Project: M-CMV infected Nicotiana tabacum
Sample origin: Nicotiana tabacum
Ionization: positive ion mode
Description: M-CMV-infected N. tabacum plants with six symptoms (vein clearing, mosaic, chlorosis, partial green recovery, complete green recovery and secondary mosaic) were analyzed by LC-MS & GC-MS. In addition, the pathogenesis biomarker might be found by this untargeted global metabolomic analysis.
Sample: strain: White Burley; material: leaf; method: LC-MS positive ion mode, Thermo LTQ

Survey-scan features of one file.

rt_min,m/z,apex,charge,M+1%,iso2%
3.40,411.5,2.4e4,-,-,-
3.40,473.5,2.3e4,1,38,-
3.40,727.3,1.4e4,-,-,-
3.40,412.4,1.3e4,-,-,-
3.40,458.3,1.0e4,-,-,-
3.40,444.2,8.9e3,-,-,-
3.40,454.8,1.5e4,-,-,-
3.40,270.2,1.3e4,-,-,-
3.40,857.4,1.3e4,-,-,-
3.40,252.2,1.1e4,-,-,-
3.41,538.1,2.1e4,-,-,-
3.41,357.3,2.0e4,-,-,-
3.41,449.4,1.7e4,1,34,-
3.41,329.3,1.6e4,-,-,-
3.41,519.2,1.5e4,-,-,-
3.41,455.2,1.5e4,-,-,-
3.41,536.2,1.4e4,-,-,-
3.41,908.6,1.2e4,1,47,-
3.41,543.6,9.0e3,-,-,-
3.42,552.1,2.4e4,1,27,11
3.42,86.3,1.3e4,-,-,-
3.43,718.1,3.5e4,1,51,11
3.43,191.2,1.3e4,-,-,-
3.43,722.6,1.1e4,1,53,-
3.43,573.5,1.0e4,-,-,-
3.43,717.4,9.6e3,-,-,-
3.43,298.1,3.3e4,1,31,-
3.43,700.1,1.4e4,1,52,-
3.43,687.6,1.0e4,-,-,-
3.43,538.3,9.8e3,-,-,-
3.44,688.3,2.2e4,-,-,-
3.44,297.4,1.3e4,-,-,-
3.44,873.5,1.3e4,1,53,21
3.44,716.8,9.6e3,-,-,-
3.45,173.1,3.9e4,-,-,-
3.45,300.4,2.0e4,-,-,-
3.45,258.2,1.5e4,-,-,-
3.45,325.3,1.3e4,-,-,-
3.45,394.4,9.4e3,-,-,-
3.45,908.5,8.9e3,1,37,-
3.46,88.1,2.3e4,-,-,-
3.46,80.2,1.2e4,-,-,-
3.47,214.1,5.0e4,-,-,-
3.47,608.5,1.9e4,-,-,-
3.47,313.3,1.5e4,-,-,-
3.47,175.1,1.4e4,-,-,-
3.48,179.2,2.7e4,-,-,-
3.48,146.1,2.2e4,-,-,-
3.48,508.2,1.6e4,1,31,-
3.48,462.1,1.2e4,-,-,-
3.49,331.3,2.3e4,-,-,-
3.49,232.1,2.0e4,-,-,-
3.49,295.3,1.8e4,-,-,-
3.49,407.3,1.8e4,-,-,-
3.49,383.3,1.6e4,-,-,-
3.49,378.3,1.6e4,-,-,-
3.49,384.3,1.1e4,-,-,-
3.49,284.2,9.7e3,-,-,-
3.49,361.4,2.0e4,-,-,-
3.49,158.2,1.2e4,-,-,-
3.49,362.4,1.0e4,-,-,-
3.49,487.3,1.0e4,-,-,-
3.49,363.2,1.0e4,-,-,-
3.50,537.4,2.4e4,-,-,-
3.50,347.4,2.0e4,-,-,-
3.50,349.2,1.1e4,-,-,-
3.50,348.3,1.1e4,-,-,-
3.50,360.0,9.0e3,-,-,-
3.51,538.2,3.7e4,1,33,-
3.51,116.0,2.2e4,-,-,-
3.51,292.3,1.3e4,-,-,-
3.51,543.4,1.0e4,1,42,-
3.51,873.5,8.7e3,-,-,-
3.51,128.1,1.4e4,-,-,-
3.51,393.4,1.2e4,-,-,-
3.51,580.6,9.3e3,-,-,-
3.52,569.4,3.3e4,-,-,-
3.52,667.5,3.3e4,1,30,17
3.52,666.5,2.0e4,-,-,-
3.52,777.5,1.4e4,-,-,-
3.52,394.3,1.3e4,-,-,-
3.52,779.2,9.9e3,-,-,-
3.53,92.3,1.3e4,-,-,-
3.54,305.2,5.1e4,-,-,-
3.54,322.2,9.5e3,-,-,-
3.54,350.2,9.3e3,-,-,-
3.54,119.0,1.2e4,-,-,-
3.55,344.4,2.6e4,-,-,-
3.55,453.4,2.0e4,1,48,-
3.55,343.4,1.3e4,-,-,-
3.55,470.2,1.2e4,-,-,-
3.56,335.2,2.1e4,-,-,-
3.56,216.3,2.0e4,-,-,-
3.56,468.2,1.5e4,1,46,-
3.56,345.4,1.3e4,-,-,-
3.56,652.7,8.5e3,-,-,-
3.56,342.3,9.5e3,-,-,-
3.57,839.3,4.0e4,1,55,-
3.57,178.1,2.9e4,-,-,-
3.57,523.5,1.7e4,1,35,-
3.57,320.2,1.6e4,-,-,-
3.58,347.2,2.3e4,-,-,-
3.58,355.3,2.2e4,-,-,-
3.58,294.1,1.8e4,-,-,-
3.58,495.4,1.4e4,1,44,-
3.58,310.2,1.1e4,-,-,-
3.58,303.5,2.9e4,-,-,-
3.58,299.2,2.6e4,-,-,-
3.58,613.1,2.5e4,-,-,-
3.58,494.4,1.9e4,-,-,-
3.58,475.3,1.4e4,-,-,-
3.58,458.5,1.1e4,-,-,-
3.58,653.8,1.1e4,-,-,-
3.59,447.1,5.0e4,-,-,-
3.59,580.3,3.8e4,1,36,13
3.59,405.2,3.8e4,-,-,-
3.59,518.2,3.1e4,-,-,-
3.59,406.2,3.0e4,-,-,-
3.59,448.1,2.5e4,-,-,-
3.59,82.6,2.3e4,-,-,-
3.59,332.2,2.1e4,-,-,-
3.59,407.3,1.8e4,-,-,-
3.59,227.2,1.8e4,-,-,-
3.59,300.2,1.7e4,-,-,-
3.59,618.4,1.6e4,-,-,-
3.59,297.2,1.4e4,-,-,-
3.59,487.5,1.2e4,-,-,-
3.59,533.6,1.2e4,-,-,-
3.59,457.5,1.2e4,-,-,-
3.59,452.4,1.1e4,-,-,-
3.59,482.2,1.1e4,-,-,-
3.59,674.1,1.1e4,-,-,-
3.59,922.2,1.1e4,-,-,-
3.59,318.3,1.0e4,-,-,-
3.60,337.1,4.5e4,-,-,-
3.60,413.4,4.5e4,-,-,-
3.60,220.1,4.2e4,-,-,-
3.60,412.5,3.4e4,-,-,-
3.60,165.2,3.0e4,-,-,-
3.60,338.2,2.9e4,-,-,-
3.60,450.5,2.7e4,-,-,-
3.60,430.8,2.2e4,-,-,-
3.60,358.4,2.1e4,-,-,-
3.60,221.0,2.0e4,-,-,-
3.60,369.2,1.4e4,-,-,-
3.60,477.6,1.3e4,-,-,-
3.60,289.1,1.3e4,-,-,-
3.60,277.2,1.2e4,-,-,-
3.60,390.0,1.1e4,-,-,-
3.60,353.2,9.4e3,-,-,-
3.60,864.7,9.3e3,-,-,-
3.60,643.8,9.2e3,-,-,-
3.60,265.3,8.9e3,-,-,-
3.60,275.2,8.6e3,-,-,-
3.60,233.2,5.3e4,-,-,-
3.60,595.1,4.5e4,-,-,-
3.60,594.1,4.4e4,-,-,-
3.60,210.1,4.2e4,-,-,-
3.60,420.4,4.2e4,-,-,-
3.60,579.2,3.7e4,-,-,-
3.60,517.2,3.7e4,-,-,-
3.60,610.4,3.6e4,-,-,-
3.60,417.3,3.5e4,1,40,-
3.60,359.5,3.2e4,-,-,-
3.60,362.2,2.6e4,1,34,-
3.60,232.3,2.5e4,-,-,-
3.60,137.1,2.3e4,-,-,-
3.60,228.1,2.3e4,-,-,-
3.60,855.3,2.0e4,-,-,-
3.60,344.3,1.9e4,-,-,-
3.60,399.2,1.8e4,-,-,-
3.60,336.3,1.7e4,-,-,-
3.60,341.3,1.7e4,-,-,-
3.60,651.1,1.6e4,-,-,-
3.60,460.4,1.5e4,-,-,-
3.60,339.3,1.5e4,-,-,-
3.60,541.7,1.4e4,-,-,-
3.60,705.8,1.4e4,-,-,-
3.60,441.4,1.3e4,-,-,-
3.60,469.4,1.3e4,-,-,-
3.60,437.1,1.3e4,-,-,-
3.60,784.1,1.3e4,-,-,-
3.60,591.7,1.2e4,-,-,-
3.60,311.2,1.2e4,-,-,-
3.60,601.4,1.1e4,-,-,-
3.60,653.2,1.0e4,1,53,-
3.60,374.3,9.0e3,-,-,-
3.60,533.1,8.8e3,-,-,-
3.61,612.1,5.2e4,-,-,-
3.61,611.2,5.0e4,-,-,-
3.61,609.8,4.6e4,-,-,-
3.61,445.4,4.6e4,-,-,-
3.61,376.3,3.7e4,-,-,-
3.61,416.3,3.6e4,-,-,-
3.61,361.2,3.6e4,-,-,-
3.61,596.2,3.5e4,1,51,-
3.61,331.3,3.2e4,-,-,-
3.61,421.4,3.2e4,1,41,-
3.61,330.3,3.1e4,-,-,-
3.61,332.5,2.4e4,-,-,-
